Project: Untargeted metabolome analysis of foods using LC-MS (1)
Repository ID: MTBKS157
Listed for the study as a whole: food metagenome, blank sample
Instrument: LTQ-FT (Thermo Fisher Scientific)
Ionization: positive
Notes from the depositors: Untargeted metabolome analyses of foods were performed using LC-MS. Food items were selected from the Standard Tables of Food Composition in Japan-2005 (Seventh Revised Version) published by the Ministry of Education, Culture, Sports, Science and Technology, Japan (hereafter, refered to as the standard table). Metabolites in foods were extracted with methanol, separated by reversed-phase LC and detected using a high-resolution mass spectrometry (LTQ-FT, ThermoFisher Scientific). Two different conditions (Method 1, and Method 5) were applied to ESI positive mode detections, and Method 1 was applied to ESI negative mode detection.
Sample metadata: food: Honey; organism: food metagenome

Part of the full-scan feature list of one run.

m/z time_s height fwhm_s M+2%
632.322 510 1.2e5 34 -
470.270 515 4.0e5 30 4
235.639 515 1.7e5 26 -
316.665 515 1.1e5 26 -
308.217 520 2.4e5 30 -
413.212 569 3.2e5 22 -
410.950 569 1.6e5 19 -
257.977 569 1.4e5 25 -
964.820 569 1.3e5 28 -
562.950 569 1.2e5 25 -
197.040 569 1.0e5 25 -
562.071 569 9.8e4 22 -
959.676 569 9.6e4 22 -
962.246 569 8.5e4 26 -
280.993 572 8.8e5 22 13
213.018 572 4.2e5 25 -
208.039 572 3.5e5 22 -
265.015 572 3.3e5 25 27
251.160 572 3.1e5 16 -
192.061 572 1.8e5 25 -
167.012 572 1.8e5 19 -
614.739 572 1.1e5 25 -
483.902 572 1.1e5 19 -
499.881 572 1.1e5 19 -
747.084 572 1.0e5 25 -
390.437 572 1.0e5 19 -
612.644 572 1.0e5 23 -
519.210 572 8.9e4 22 -
677.015 572 8.6e4 19 -
439.933 572 7.9e4 16 -
394.973 572 7.7e4 19 -
839.156 572 7.7e4 19 -
296.970 575 3.4e5 22 -
843.095 575 1.3e5 28 -
967.418 575 1.0e5 22 -
426.927 577 8.1e4 25 -
990.348 592 9.4e4 22 -
828.295 598 1.7e5 19 -
666.242 598 8.8e4 29 -
471.217 611 8.4e5 21 6
